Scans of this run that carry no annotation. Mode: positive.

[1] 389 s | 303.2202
91.0532: 0.541
93.0703: 0.379
105.0705: 1.000
107.0832: 0.335
109.1180: 0.233
117.0680: 0.541
119.0844: 0.214
129.0734: 0.193
131.0850: 0.351
133.0991: 0.457
136.9282: 0.366
141.0671: 0.385
143.0867: 0.189
145.1011: 0.379
147.0792: 0.214
149.0966: 0.264
155.0841: 0.295
161.1331: 0.304
165.0878: 0.537
171.1594: 0.199
183.1148: 0.323
185.0772: 0.199
187.1063: 0.276
197.1258: 0.264
206.1302: 0.205
219.0691: 0.193
242.1949: 0.193
251.9198: 0.193

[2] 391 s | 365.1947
103.9848: 0.684
116.9929: 0.374
118.0025: 0.387
121.0989: 0.516
122.0952: 0.400
125.0581: 0.355
131.0849: 0.368
146.1083: 0.387
149.0967: 0.413
151.0789: 0.413
152.0780: 0.374
162.9439: 0.361
165.0975: 0.632
171.0371: 0.968
172.0453: 1.000
175.1532: 0.400
179.1423: 0.716
181.1211: 0.452
185.0097: 0.374
195.1299: 0.419
208.1223: 0.394
211.0785: 0.374
217.1626: 0.400
228.9730: 0.419
235.0966: 0.510
263.2004: 0.632
319.2582: 0.355
347.2573: 0.490

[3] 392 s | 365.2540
107.0868: 0.380
111.0780: 0.351
119.0840: 0.281
121.0641: 0.357
123.0760: 0.439
125.0533: 0.292
125.0978: 0.292
135.1152: 0.363
151.1208: 0.363
163.0084: 0.333
165.0883: 0.526
165.1276: 0.380
181.9854: 0.316
184.0666: 0.351
195.1448: 0.292
216.1868: 0.339
241.0697: 0.345
252.0723: 0.310
256.0916: 0.368
256.1298: 0.292
262.1205: 0.310
275.2068: 0.333
318.1759: 0.333
321.2361: 0.292
336.1987: 0.328
337.2760: 0.292
347.2605: 1.000
363.1854: 0.667

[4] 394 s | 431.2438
115.0383: 0.356
124.0783: 0.342
133.0948: 0.356
201.1624: 0.389
214.1581: 0.349
218.0579: 0.409
226.9530: 0.430
230.2071: 0.389
237.1248: 0.389
244.0610: 0.342
265.0999: 0.396
275.1510: 0.403
277.1798: 0.940
287.2109: 0.349
310.0672: 0.362
310.6703: 0.342
332.2514: 0.349
341.1948: 0.369
343.2299: 0.362
365.2064: 1.000
366.2007: 0.342
387.2743: 0.423
397.1948: 0.349
398.2682: 0.570
405.1791: 0.396
428.2516: 0.376
429.3080: 0.510
429.7324: 0.456

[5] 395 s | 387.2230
104.1092: 0.564
162.9395: 0.505
165.0881: 0.574
173.1311: 0.653
181.0841: 0.584
184.0688: 0.940
197.0634: 0.515
198.0801: 0.644
211.1422: 0.594
219.1019: 0.564
221.1097: 0.653
226.1601: 0.584
228.1992: 0.505
246.0917: 0.653
260.7621: 0.554
281.1446: 0.564
310.2067: 0.564
320.2527: 1.000
329.1418: 0.614
344.2335: 0.614
354.2528: 0.683
359.7276: 0.752
360.1807: 0.723
361.2202: 0.614
364.6856: 0.564
378.7979: 0.515
384.7361: 0.633
385.2380: 0.604

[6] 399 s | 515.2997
104.1086: 0.342
109.0287: 0.369
123.0823: 0.323
176.9963: 0.355
191.0376: 0.329
210.0128: 0.349
216.0545: 0.355
223.0282: 0.323
233.0902: 0.323
241.0875: 0.329
266.1920: 0.329
279.0359: 0.323
293.0504: 0.349
320.2622: 0.408
339.2857: 1.000
377.1994: 0.329
379.3088: 0.441
381.2338: 0.369
383.2142: 0.474
411.2087: 0.487
432.9920: 0.336
441.2379: 0.572
453.2013: 0.329
459.2260: 0.408
459.2754: 0.908
460.2769: 0.362
472.3702: 0.375
473.3179: 0.323

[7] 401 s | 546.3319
104.1061: 0.063
107.0842: 0.025
110.1037: 0.029
135.1194: 0.025
137.1335: 0.034
146.9812: 1.000
147.9866: 0.041
148.9837: 0.027
151.1108: 0.024
164.9875: 0.051
240.0970: 0.025
251.0871: 0.029
302.2421: 0.027
321.0550: 0.025
339.2863: 0.042
341.3040: 0.609
342.3058: 0.097
343.3080: 0.038
363.2838: 0.046
373.2831: 0.025
457.2639: 0.025
461.2815: 0.025
485.2648: 0.127
486.2712: 0.042
487.2777: 0.487
488.2814: 0.157
489.2927: 0.040
539.3506: 0.031

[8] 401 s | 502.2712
104.1058: 0.390
129.9881: 0.216
144.1042: 0.212
146.0002: 0.216
159.1136: 0.208
176.9897: 0.282
177.1635: 0.216
185.0694: 0.239
239.2371: 0.274
261.0354: 0.212
283.2642: 0.212
286.0444: 0.270
289.1325: 0.239
309.1630: 0.247
318.9320: 0.220
327.6775: 0.282
339.2909: 0.432
340.2882: 0.707
379.2988: 0.212
380.2904: 0.251
441.2230: 0.375
442.2474: 0.212
445.2728: 0.595
446.2731: 0.351
459.2520: 1.000
460.2519: 0.247
460.2658: 0.490
488.1059: 0.216

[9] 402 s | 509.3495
104.1055: 0.089
109.0684: 0.035
133.0877: 0.032
136.8260: 0.038
161.0171: 0.035
184.0715: 0.149
191.0379: 0.031
216.1075: 0.041
226.9579: 0.031
227.1993: 1.000
228.2040: 0.136
239.2396: 0.041
260.9583: 0.032
264.1767: 0.035
274.1478: 0.033
277.0652: 0.032
283.0232: 0.032
283.1672: 0.037
308.2959: 0.040
314.2826: 0.064
338.3058: 0.069
444.1791: 0.033
468.8093: 0.032
488.3435: 0.031
502.2551: 0.040
506.3875: 0.034
506.8237: 0.043
507.3294: 0.032

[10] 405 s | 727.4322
169.1013: 0.423
184.0709: 1.000
193.0817: 0.344
221.1157: 0.362
254.1745: 0.344
268.1606: 0.356
295.1466: 0.350
313.1265: 0.374
325.1320: 0.337
336.1728: 0.337
336.2093: 0.399
345.1611: 0.350
357.2004: 0.405
357.7225: 0.497
368.2174: 0.380
390.2282: 0.368
443.1689: 0.325
450.7845: 0.442
455.2406: 0.319
462.7490: 0.386
469.3180: 0.417
472.8687: 0.344
475.2042: 0.386
524.3636: 0.362
527.8123: 0.319
557.3156: 0.429
601.2946: 0.325
671.3919: 0.344

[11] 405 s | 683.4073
159.1011: 0.240
169.1091: 0.236
184.0734: 1.000
186.0889: 0.216
195.0946: 0.202
197.0760: 0.195
197.1095: 0.202
216.1368: 0.236
233.0173: 0.195
233.1449: 0.274
243.0976: 0.199
261.1384: 0.199
263.0942: 0.216
339.1899: 0.202
345.2350: 0.199
355.2360: 0.260
372.0769: 0.205
372.1537: 0.271
372.2190: 0.212
381.1024: 0.205
406.1644: 0.229
416.2532: 0.346
483.3253: 0.264
517.8376: 0.199
542.4149: 0.219
623.1277: 0.192
626.3162: 0.216
680.4130: 0.291

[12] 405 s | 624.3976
104.1044: 0.051
108.0523: 0.040
142.0808: 0.039
176.9944: 0.043
184.0721: 1.000
185.0763: 0.076
185.1372: 0.044
194.1534: 0.038
224.1684: 0.043
230.1070: 0.051
273.0615: 0.038
283.0163: 0.148
283.9950: 0.042
339.3036: 0.038
341.3055: 0.089
349.1361: 0.045
356.2510: 0.067
357.0513: 0.058
399.2314: 0.039
443.2544: 0.117
477.2283: 0.059
495.2370: 0.057
498.3335: 0.041
535.2682: 0.040
605.3179: 0.058
608.4996: 0.045
609.3836: 0.041
622.4090: 0.047

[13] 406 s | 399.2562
104.1068: 0.679
105.0694: 0.814
108.0833: 0.679
135.0857: 0.654
167.0501: 0.617
184.0783: 0.938
199.0983: 0.617
203.0122: 0.666
209.0452: 0.630
210.1400: 0.605
212.1528: 0.666
215.0585: 0.704
227.1819: 1.000
237.0079: 0.642
239.1362: 0.605
240.0970: 0.666
243.0045: 0.605
243.1690: 0.654
248.1755: 0.592
259.0809: 0.716
265.0831: 0.778
269.1848: 0.605
273.1535: 0.790
296.0704: 0.716
297.0437: 0.691
308.1317: 0.666
350.1855: 0.765
397.2931: 0.642

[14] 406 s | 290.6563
104.1067: 0.332
112.9925: 0.428
116.9866: 0.320
130.9998: 0.320
136.9261: 0.314
149.0264: 0.292
152.0812: 0.354
158.0399: 0.737
159.0459: 0.337
160.0413: 0.286
168.0419: 0.360
169.0392: 0.434
177.0311: 0.428
181.0555: 0.434
184.0448: 0.292
184.0733: 1.000
190.1066: 0.360
192.9588: 0.451
198.0830: 0.514
210.9717: 0.371
228.9759: 0.451
240.0261: 0.337
244.0330: 0.286
245.0252: 0.332
245.1436: 0.303
249.1263: 0.320
255.0032: 0.354
267.0829: 0.366

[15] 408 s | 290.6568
102.9202: 0.190
104.1065: 0.711
105.1082: 0.220
112.0102: 0.180
112.9920: 0.348
113.9921: 0.164
131.0021: 0.167
147.8747: 0.171
149.0326: 0.226
157.0294: 0.171
159.1162: 0.154
184.0719: 1.000
192.9646: 0.213
208.0106: 0.177
210.9689: 0.171
220.9707: 0.187
224.1028: 0.184
227.1988: 0.302
228.9823: 0.236
230.9803: 0.157
240.1051: 0.308
244.0155: 0.171
254.9922: 0.180
256.0308: 0.151
257.1434: 0.259
257.1721: 0.233
258.0410: 0.154
280.0846: 0.180

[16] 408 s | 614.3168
104.1069: 0.800
121.0990: 0.072
132.0954: 0.063
133.0969: 0.060
156.1390: 0.128
184.0720: 0.098
206.0548: 0.072
214.1082: 0.067
253.1539: 0.072
262.0780: 0.100
270.3184: 0.081
282.1534: 0.073
293.0102: 0.064
295.0782: 0.083
343.1490: 0.092
361.2733: 0.066
433.3295: 0.092
459.2438: 0.080
465.2391: 0.096
466.2345: 0.088
487.2774: 1.000
487.4556: 0.072
488.2847: 0.208
520.7719: 0.071
546.3497: 0.884
547.3585: 0.335
548.3664: 0.092
555.3167: 0.169

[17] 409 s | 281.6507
104.1039: 1.000
104.1250: 0.201
107.0883: 0.224
112.9940: 0.227
129.0278: 0.261
136.9323: 0.337
149.0233: 0.383
150.0314: 0.413
154.9439: 0.208
156.9470: 0.208
158.0359: 0.492
162.9444: 0.212
163.1479: 0.466
184.0712: 0.716
185.0721: 0.413
192.9548: 0.250
194.0867: 0.220
198.9633: 0.208
199.1431: 0.224
208.0042: 0.235
210.9701: 0.345
217.1825: 0.288
222.0280: 0.224
228.9751: 0.492
249.1467: 0.205
254.9890: 0.224
261.1318: 0.220
269.1325: 0.261

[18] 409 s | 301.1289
104.1049: 0.724
110.9700: 0.241
112.9916: 0.727
121.1026: 0.216
125.0019: 0.354
127.9990: 0.223
130.0221: 0.234
131.0020: 0.223
135.9289: 0.227
136.9309: 0.479
154.9420: 0.309
162.9457: 0.333
163.0157: 0.277
169.0883: 0.270
173.1337: 0.259
180.9573: 0.578
184.0744: 1.000
184.9557: 0.223
185.0802: 0.273
192.9591: 0.525
193.1092: 0.273
198.9683: 0.234
210.9668: 0.521
211.1336: 0.230
222.0191: 0.266
222.9958: 0.266
240.0969: 0.223
241.1033: 0.227

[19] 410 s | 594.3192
109.0991: 0.103
158.0806: 0.250
158.9632: 0.098
159.0887: 0.095
161.1006: 0.094
184.0712: 0.807
189.0740: 0.151
190.1095: 0.117
265.2487: 0.277
266.2533: 0.100
284.2502: 0.106
306.0987: 0.097
309.1284: 0.100
309.3002: 0.094
339.2882: 0.219
340.2974: 0.097
341.3131: 0.098
351.2107: 0.109
358.7097: 0.095
381.1338: 0.113
419.2621: 0.176
453.3240: 1.000
454.2182: 0.095
454.3260: 0.250
455.2537: 0.094
455.3206: 0.160
481.2453: 0.100
504.3362: 0.106

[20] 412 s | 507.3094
98.0686: 0.579
104.1074: 0.517
107.9675: 0.544
109.1057: 0.605
135.1180: 0.500
143.0645: 0.544
143.0883: 0.605
156.0781: 0.579
168.0790: 0.684
169.0495: 0.553
184.0770: 1.000
226.0883: 0.483
233.0445: 0.597
233.0749: 0.509
243.1006: 0.517
262.2554: 0.667
282.9929: 0.509
297.0676: 0.517
307.0879: 0.483
350.6994: 0.544
367.3164: 0.579
372.1611: 0.517
377.2192: 0.517
445.2704: 0.886
449.2981: 0.517
464.3448: 0.491
490.3660: 0.509
492.2785: 0.614

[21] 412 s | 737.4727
184.0738: 1.000
186.0725: 0.273
189.0789: 0.273
197.0842: 0.289
206.0461: 0.273
221.0860: 0.416
281.0111: 0.358
289.1513: 0.300
294.9344: 0.295
325.2359: 0.284
327.9225: 0.284
346.0932: 0.326
357.1579: 0.268
370.1406: 0.305
370.3320: 0.326
388.1824: 0.337
398.1939: 0.263
419.2492: 0.289
447.0945: 0.268
449.2896: 0.342
464.2612: 0.300
505.3029: 0.316
534.3198: 0.332
591.1913: 0.268
612.3443: 0.305
662.2336: 0.332
675.3078: 0.268
722.4664: 0.268

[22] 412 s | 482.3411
104.1078: 1.000
105.0694: 0.108
132.0999: 0.124
156.0482: 0.112
166.0638: 0.126
176.9622: 0.118
181.0279: 0.122
184.0723: 0.449
193.1258: 0.128
199.0673: 0.104
207.0987: 0.116
217.1004: 0.118
260.0427: 0.110
265.1543: 0.124
284.1022: 0.106
293.9714: 0.104
298.0975: 0.104
308.2888: 0.212
312.1691: 0.126
330.7070: 0.126
339.2987: 0.196
341.3039: 0.150
355.1748: 0.106
384.0099: 0.152
396.2701: 0.130
420.2459: 0.104
440.3076: 0.104
478.2891: 0.108

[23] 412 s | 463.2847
104.1128: 0.744
133.1014: 0.616
140.9892: 0.709
145.0998: 0.814
152.1450: 0.802
157.0642: 0.976
171.0582: 0.651
177.0946: 0.698
184.0771: 0.593
186.0046: 0.663
186.0826: 1.000
189.0515: 0.570
213.1772: 0.581
222.0962: 0.674
223.2128: 0.628
233.0688: 0.570
235.0052: 0.570
248.1628: 0.733
275.0645: 0.651
283.1489: 0.628
293.3049: 0.709
294.3079: 0.663
313.2460: 0.663
314.1237: 0.674
314.1590: 0.639
377.1844: 0.570
379.2086: 0.733
393.2452: 0.733

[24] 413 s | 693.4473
139.0226: 0.329
139.1447: 0.317
156.1324: 0.377
165.0902: 0.365
179.1100: 0.359
184.0720: 1.000
185.0711: 0.347
216.0045: 0.329
255.0883: 0.383
260.0549: 0.353
285.1927: 0.389
302.2378: 0.305
303.1069: 0.317
322.2094: 0.353
328.2137: 0.407
367.2202: 0.419
426.1855: 0.341
445.2690: 0.311
453.2626: 0.365
465.3241: 0.395
466.9095: 0.317
490.2527: 0.353
505.3761: 0.598
507.3869: 0.353
516.3651: 0.305
562.2012: 0.401
637.3898: 0.323
691.4282: 0.611

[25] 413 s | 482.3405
104.1067: 0.435
124.9989: 0.192
155.0129: 0.192
184.0720: 1.000
197.0446: 0.179
198.9573: 0.175
220.0155: 0.188
221.0410: 0.179
223.0636: 0.179
237.0470: 0.208
249.0659: 0.156
255.0470: 0.169
257.1139: 0.179
260.9189: 0.250
274.9780: 0.179
279.0887: 0.179
283.2333: 0.182
327.2193: 0.156
340.2894: 0.179
341.2960: 0.156
343.1331: 0.266
351.1668: 0.175
379.0914: 0.182
415.2417: 0.201
427.1597: 0.234
439.2589: 0.179
479.3206: 0.169
480.3168: 0.175

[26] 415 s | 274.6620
104.1066: 0.949
111.9847: 0.115
112.9900: 0.378
125.0003: 0.181
131.0001: 0.233
136.9311: 0.517
139.0287: 0.099
154.9419: 0.094
162.9447: 0.425
166.0618: 0.138
167.0390: 0.102
174.9539: 0.118
180.9570: 0.118
184.0735: 1.000
192.9565: 0.138
198.9666: 0.173
208.0017: 0.146
210.9667: 0.432
216.9829: 0.108
222.0195: 0.247
226.0133: 0.096
228.9767: 0.230
236.9798: 0.164
240.0249: 0.141
244.0235: 0.096
254.9955: 0.239
258.0372: 0.146
272.9976: 0.120

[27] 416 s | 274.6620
86.0954: 0.100
104.1066: 0.865
105.1123: 0.235
112.9920: 0.390
121.0202: 0.110
129.8701: 0.103
131.0003: 0.262
136.9313: 0.393
144.9345: 0.135
154.9418: 0.165
158.0361: 0.103
162.9464: 0.278
163.9480: 0.133
180.9548: 0.273
184.0703: 1.000
192.9560: 0.295
193.0512: 0.118
198.9650: 0.190
210.9681: 0.405
216.9774: 0.183
226.0143: 0.130
228.9824: 0.172
236.9849: 0.212
239.1728: 0.103
244.0231: 0.177
254.9956: 0.163
256.1550: 0.107
258.0421: 0.205

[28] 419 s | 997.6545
104.1046: 0.082
363.1819: 0.047
394.2204: 0.049
476.2106: 0.039
488.3128: 0.039
490.3303: 0.041
509.2831: 0.050
510.2897: 0.104
510.3893: 0.158
511.3773: 0.040
525.3592: 0.042
526.2445: 0.042
529.8757: 0.053
532.3727: 1.000
532.6142: 0.057
533.3750: 0.285
534.3822: 0.145
536.3550: 0.039
553.3472: 0.042
622.3621: 0.039
677.4432: 0.048
699.3577: 0.044
756.4936: 0.048
760.5881: 0.041
833.4004: 0.041
952.5861: 0.038
993.5925: 0.039
995.5742: 0.042

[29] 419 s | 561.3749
137.1333: 0.564
145.1405: 0.504
146.9823: 1.000
151.0276: 0.530
156.0929: 0.598
158.9635: 0.470
181.1215: 0.444
195.0029: 0.436
195.1193: 0.513
196.0016: 0.496
216.0020: 0.453
233.0961: 0.581
256.9708: 0.436
293.1767: 0.479
294.1794: 0.479
308.2991: 0.581
316.1373: 0.581
339.2861: 0.932
356.3232: 0.838
365.1948: 0.547
365.3431: 0.479
452.2344: 0.487
472.2495: 0.573
497.7910: 0.718
500.2718: 0.453
501.2994: 0.624
525.3455: 0.444
559.3243: 0.804

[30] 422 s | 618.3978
104.1063: 0.607
132.1000: 0.518
184.0723: 0.875
239.1331: 0.545
271.1283: 0.643
302.2461: 0.732
303.2329: 0.509
325.1181: 0.509
330.1939: 0.491
330.9175: 0.509
343.1641: 0.678
346.8792: 0.518
351.1699: 0.500
359.2528: 0.580
377.1426: 0.607
378.1869: 0.527
424.2339: 0.527
435.6893: 0.562
444.7839: 0.491
459.2585: 0.500
473.2968: 0.688
483.2559: 0.509
500.3947: 0.527
514.1944: 0.500
515.3458: 0.669
532.3666: 0.723
565.2064: 0.500
616.4453: 1.000

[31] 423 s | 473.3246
105.0674: 0.528
121.0683: 0.620
125.0175: 0.528
136.1216: 0.491
147.0771: 0.528
173.1311: 0.556
176.1047: 0.546
177.1635: 0.602
184.0760: 1.000
185.0911: 0.546
189.1172: 0.528
191.0186: 0.500
209.1171: 0.491
213.1598: 0.472
221.0594: 0.639
226.0913: 0.481
237.0477: 0.491
245.1529: 0.481
295.2046: 0.509
297.2289: 0.695
325.1822: 0.565
340.9073: 0.620
383.2071: 0.537
387.2616: 0.509
388.2256: 0.546
391.3218: 0.574
417.2812: 0.565
435.2235: 0.491

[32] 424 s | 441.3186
95.0872: 1.000
108.0916: 0.700
119.0882: 0.711
122.0645: 0.600
135.1170: 0.689
137.1311: 0.733
151.1451: 0.656
155.0863: 0.822
159.1156: 0.733
161.0929: 0.722
162.9446: 0.711
165.1316: 0.656
166.0638: 0.645
171.1129: 0.733
173.0961: 0.733
179.0667: 0.700
184.0856: 0.645
185.0938: 0.611
200.1442: 0.667
213.1656: 0.933
215.1344: 0.678
216.2538: 0.611
248.1221: 0.611
249.1667: 0.722
251.1825: 0.600
254.2093: 0.678
293.2093: 0.767
403.2895: 0.611

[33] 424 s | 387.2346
92.0619: 0.043
98.9753: 0.054
128.9803: 0.052
129.0730: 0.043
135.0810: 0.051
140.0126: 0.046
147.1181: 0.044
161.1283: 0.047
175.1455: 0.048
194.0174: 0.048
197.1318: 0.056
203.0661: 0.059
205.0419: 0.052
239.1297: 0.051
243.0231: 0.073
253.0366: 0.045
265.2160: 0.047
267.0926: 0.053
277.2175: 0.051
299.1644: 0.136
300.1543: 0.052
302.6678: 0.088
302.9969: 0.045
303.0835: 0.050
314.1344: 0.044
353.1674: 0.058
369.2105: 0.118
385.2922: 1.000

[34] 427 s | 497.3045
160.0847: 0.056
163.0138: 0.063
184.0753: 0.089
203.1051: 0.068
216.1434: 0.060
219.1292: 0.058
228.2067: 0.059
242.1158: 0.058
251.1795: 0.058
258.1505: 0.080
279.1404: 0.061
285.1455: 0.133
286.1566: 0.089
288.1226: 0.060
300.1743: 0.062
321.2726: 0.063
323.2447: 0.060
325.1779: 0.110
340.1850: 0.061
340.9637: 0.060
394.2419: 0.062
410.2788: 0.059
419.1915: 0.057
433.8062: 0.057
437.2675: 1.000
438.2724: 0.597
439.2762: 0.173
463.2900: 0.065

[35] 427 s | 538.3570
104.1080: 0.104
116.0739: 0.026
163.0723: 0.028
184.0725: 0.271
231.1059: 0.025
251.1038: 0.025
255.1544: 0.028
257.1517: 0.025
271.1259: 0.039
285.1483: 0.081
296.0200: 0.032
299.1612: 0.040
305.1635: 0.029
307.1708: 0.027
325.1772: 0.124
325.2192: 0.035
337.2219: 0.026
355.3178: 0.110
356.3238: 0.031
363.3086: 0.025
408.2781: 0.025
427.2087: 0.029
437.2673: 1.000
438.2698: 0.262
439.2733: 0.063
479.3096: 0.050
479.3448: 0.030
497.3257: 0.042

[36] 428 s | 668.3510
104.1107: 0.029
125.0608: 0.044
133.1111: 0.038
143.0673: 0.116
144.0744: 0.040
146.9810: 0.082
184.0716: 0.204
185.0701: 0.029
199.0961: 0.077
212.0889: 0.038
217.1093: 0.074
230.1046: 0.043
255.1281: 0.030
267.2671: 0.067
268.2702: 0.031
341.3044: 0.082
354.3004: 0.038
383.1772: 0.029
421.2733: 0.049
465.3560: 0.042
483.3688: 1.000
483.4462: 0.030
484.3696: 0.463
485.3674: 0.093
499.2107: 0.029
532.3727: 0.028
583.3035: 0.029
666.4275: 0.077

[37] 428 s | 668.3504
125.0609: 0.057
143.0675: 0.095
146.9824: 0.034
155.0062: 0.041
184.0737: 0.226
185.0760: 0.071
199.0966: 0.109
212.0903: 0.063
217.1110: 0.073
221.1457: 0.028
236.9256: 0.029
267.2661: 0.078
279.0735: 0.029
341.0477: 0.027
341.3029: 0.094
354.2979: 0.089
421.2656: 0.051
445.2459: 0.027
451.2502: 0.034
483.3676: 1.000
484.3735: 0.477
485.3676: 0.075
486.3663: 0.038
532.3907: 0.034
611.3858: 0.039
665.4686: 0.054
665.6813: 0.030
666.4329: 0.045

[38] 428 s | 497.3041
119.0884: 0.175
121.0648: 0.154
141.0132: 0.240
146.9833: 0.163
153.1214: 0.169
161.1311: 0.186
173.1394: 0.160
184.0694: 0.343
193.1263: 0.163
221.1161: 0.213
229.1604: 0.177
230.1618: 0.180
243.1353: 0.166
270.0840: 0.175
279.1300: 0.160
318.1761: 0.177
319.0678: 0.180
344.9953: 0.198
364.2229: 0.163
366.2654: 0.166
388.2265: 0.157
437.2674: 1.000
438.2622: 0.320
439.2986: 0.169
441.2613: 0.254
461.2697: 0.157
479.3223: 0.195
492.3857: 0.177

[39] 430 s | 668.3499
123.1167: 0.052
125.0599: 0.084
143.0700: 0.145
146.9781: 0.050
170.0186: 0.050
183.1387: 0.066
183.8989: 0.054
184.0716: 0.869
185.0754: 0.095
217.1036: 0.089
218.1162: 0.058
249.1357: 0.057
252.0561: 0.050
267.2574: 0.086
279.0568: 0.066
341.3003: 0.082
384.0991: 0.058
421.2647: 0.078
451.2528: 0.063
478.3196: 0.058
483.3659: 1.000
484.3709: 0.324
485.3698: 0.104
486.3665: 0.059
609.3145: 0.062
664.4828: 0.088
665.4622: 0.055
666.4269: 0.130

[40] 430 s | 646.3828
86.0990: 0.126
111.1147: 0.113
126.0878: 0.128
137.0798: 0.145
138.0946: 0.133
149.0288: 0.120
154.0851: 0.118
168.9770: 0.128
184.0722: 0.631
209.9986: 0.113
243.1534: 0.135
290.9186: 0.113
305.0893: 0.113
313.1509: 0.115
350.1816: 0.124
353.6612: 0.120
372.9217: 0.117
462.3293: 0.118
463.3362: 0.361
490.3332: 0.118
505.3484: 0.222
527.2406: 0.126
587.3344: 1.000
588.3355: 0.669
588.8709: 0.133
589.3458: 0.220
644.3162: 0.201
644.4519: 0.229

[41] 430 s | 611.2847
88.0676: 0.174
95.0861: 0.150
151.0717: 0.115
168.0779: 0.150
184.0722: 1.000
189.0023: 0.115
200.9587: 0.115
225.0690: 0.125
241.1960: 0.123
250.1136: 0.194
257.0858: 0.111
263.0908: 0.109
286.9944: 0.117
302.1798: 0.119
312.3133: 0.115
319.0884: 0.103
327.2201: 0.148
329.2537: 0.125
331.6740: 0.105
343.2225: 0.117
344.3590: 0.105
371.2480: 0.111
378.2311: 0.130
409.1577: 0.130
416.1841: 0.119
458.1792: 0.127
537.2266: 0.109
550.2667: 0.132

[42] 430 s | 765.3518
135.0833: 0.182
184.0743: 1.000
265.0022: 0.186
283.0184: 0.791
289.1697: 0.189
298.7164: 0.205
304.1966: 0.192
309.1735: 0.225
321.1805: 0.300
322.1959: 0.189
328.1280: 0.208
341.3042: 0.189
343.0345: 0.182
351.2438: 0.205
386.2048: 0.186
388.1550: 0.182
451.5367: 0.234
500.1430: 0.192
505.3513: 0.834
506.3433: 0.472
523.3668: 0.534
541.1685: 0.182
580.3730: 0.186
603.3032: 0.218
630.3716: 0.319
644.3997: 0.208
684.4389: 0.196
720.5099: 0.238

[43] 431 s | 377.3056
91.0582: 0.055
93.0721: 0.060
109.1035: 0.154
110.1015: 0.065
111.1124: 0.052
119.0858: 0.057
123.1210: 0.082
127.0011: 0.053
135.1202: 0.055
136.1214: 0.062
141.0726: 0.070
142.0782: 0.139
149.1272: 0.062
150.1363: 0.057
152.1424: 0.063
155.0834: 0.072
157.1006: 1.000
158.1035: 0.142
159.1158: 0.244
163.1579: 0.061
167.0704: 0.063
185.1261: 0.063
197.1349: 0.058
210.1369: 0.064
223.1434: 0.063
237.1638: 0.065
280.0908: 0.084
293.2175: 0.053

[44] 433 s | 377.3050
123.1134: 0.085
136.0543: 0.092
141.0673: 0.109
145.1023: 0.104
155.0827: 0.118
157.0998: 1.000
157.1267: 0.087
158.1048: 0.259
159.1117: 0.278
160.1213: 0.089
164.1409: 0.092
171.1129: 0.089
180.0199: 0.083
183.1163: 0.092
197.1290: 0.141
209.0625: 0.089
209.1344: 0.083
211.1481: 0.278
213.1642: 0.094
221.0447: 0.095
231.1769: 0.082
231.9704: 0.119
249.1641: 0.104
258.8824: 0.102
276.8996: 0.097
302.2042: 0.085
311.1083: 0.094
320.2379: 0.106

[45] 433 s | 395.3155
109.1063: 0.242
124.0514: 0.196
145.1023: 0.248
147.1144: 0.190
155.0862: 0.186
157.0996: 0.193
159.1187: 0.183
169.0986: 0.278
170.9906: 0.216
184.0691: 0.314
185.1282: 0.376
197.1341: 0.274
199.1529: 0.183
211.1472: 0.199
212.1441: 0.186
213.1636: 0.186
214.1693: 0.190
224.1505: 0.248
225.1617: 0.193
239.1790: 0.196
243.1752: 0.216
250.2176: 0.180
252.1921: 0.225
265.1977: 0.340
337.2026: 0.180
378.3102: 0.186
379.1933: 0.180
393.3047: 1.000

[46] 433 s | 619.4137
107.9675: 0.194
135.0857: 0.239
137.0613: 0.180
184.0739: 1.000
185.1372: 0.218
196.0938: 0.370
199.0562: 0.222
207.7868: 0.190
251.1629: 0.177
259.0425: 0.177
262.9208: 0.246
269.1555: 0.184
276.1351: 0.225
306.1088: 0.211
316.2226: 0.215
318.1685: 0.180
322.2747: 0.187
373.1910: 0.228
383.7176: 0.211
401.2699: 0.187
427.2573: 0.190
445.2677: 0.315
446.2788: 0.204
482.3457: 0.177
507.2495: 0.177
528.1232: 0.190
541.2799: 0.180
617.3876: 0.291

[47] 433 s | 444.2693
100.0772: 0.273
107.0843: 0.242
120.0871: 0.268
133.0992: 0.264
137.1312: 0.238
163.1480: 0.234
165.1240: 0.229
184.0691: 0.398
185.1047: 0.264
187.1093: 0.268
198.0922: 0.338
199.0969: 0.467
205.0533: 0.234
213.1163: 0.229
252.1328: 1.000
253.1399: 0.532
265.1609: 0.281
270.0803: 0.329
287.1968: 0.234
303.1390: 0.234
305.1520: 0.234
315.2360: 0.290
334.1652: 0.242
346.2601: 0.255
395.2331: 0.260
425.3039: 0.255
427.3297: 0.234
431.0941: 0.251

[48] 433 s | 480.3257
98.9852: 0.106
104.1066: 0.196
109.0642: 0.104
142.0301: 0.108
155.0102: 0.106
161.1258: 0.116
184.0717: 0.265
189.0106: 0.106
196.1384: 0.116
197.0508: 0.122
198.0522: 0.104
209.1114: 0.104
270.1228: 0.108
280.9012: 0.118
308.3290: 1.000
309.3267: 0.302
317.9981: 0.124
326.3365: 0.191
327.3387: 0.167
328.3481: 0.155
336.0560: 0.106
340.2831: 0.120
351.2925: 0.118
421.2820: 0.114
435.1945: 0.114
463.3314: 0.106
474.3629: 0.108
475.3690: 0.114

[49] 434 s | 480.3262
103.0414: 0.143
104.1060: 0.240
105.1061: 0.192
133.1037: 0.153
135.0023: 0.180
140.9892: 0.158
155.0064: 0.138
163.0742: 0.131
168.9718: 0.136
184.0733: 0.374
201.1223: 0.141
225.1168: 0.131
251.0240: 0.134
308.3302: 1.000
309.3296: 0.134
327.3209: 0.134
334.2742: 0.131
339.2777: 0.153
379.6738: 0.167
389.2968: 0.126
407.3763: 0.131
416.2734: 0.131
417.1835: 0.153
420.2785: 0.167
421.2991: 0.148
439.3101: 0.138
440.3201: 0.134
462.3473: 0.138

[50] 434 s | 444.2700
116.0713: 0.321
121.0967: 0.511
128.9622: 0.311
132.0931: 0.268
143.0359: 0.384
147.1166: 0.332
159.1236: 0.274
184.0761: 0.400
197.1066: 0.321
198.0577: 0.258
209.1199: 0.321
227.1428: 0.279
229.1268: 0.390
243.0603: 0.316
245.0563: 0.300
249.1451: 0.274
252.1357: 0.964
253.1417: 1.000
253.1917: 0.263
278.0929: 0.274
281.2147: 0.268
311.2380: 0.268
315.2322: 0.263
317.1893: 0.337
333.1726: 0.553
335.2574: 0.368
377.1496: 0.263
396.1751: 0.274

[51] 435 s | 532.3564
104.1064: 0.672
120.9720: 0.293
139.0746: 0.328
145.0950: 0.328
176.9948: 0.333
192.0039: 0.569
194.9499: 0.460
209.0681: 0.322
250.1702: 0.339
262.9197: 0.328
290.1350: 0.305
297.1774: 0.333
313.1756: 0.351
313.3165: 0.310
338.0654: 0.322
339.2900: 1.000
343.0013: 0.414
356.8759: 0.322
369.3369: 0.299
375.2813: 0.373
459.2460: 0.690
472.9463: 0.345
473.2986: 0.678
473.3679: 0.328
474.3055: 0.712
477.3321: 0.391
481.2446: 0.333
487.2716: 0.828

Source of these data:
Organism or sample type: Acropora yongei
Mass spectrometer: maXis
Study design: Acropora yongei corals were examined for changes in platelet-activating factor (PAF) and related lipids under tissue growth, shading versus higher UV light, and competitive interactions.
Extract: 70% methanol
Material: coral tissue extract
Method: C18 UPLC, positive ESI, maXis Q-TOF
Data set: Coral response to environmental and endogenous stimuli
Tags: coral, bleaching, growth, ontogeny
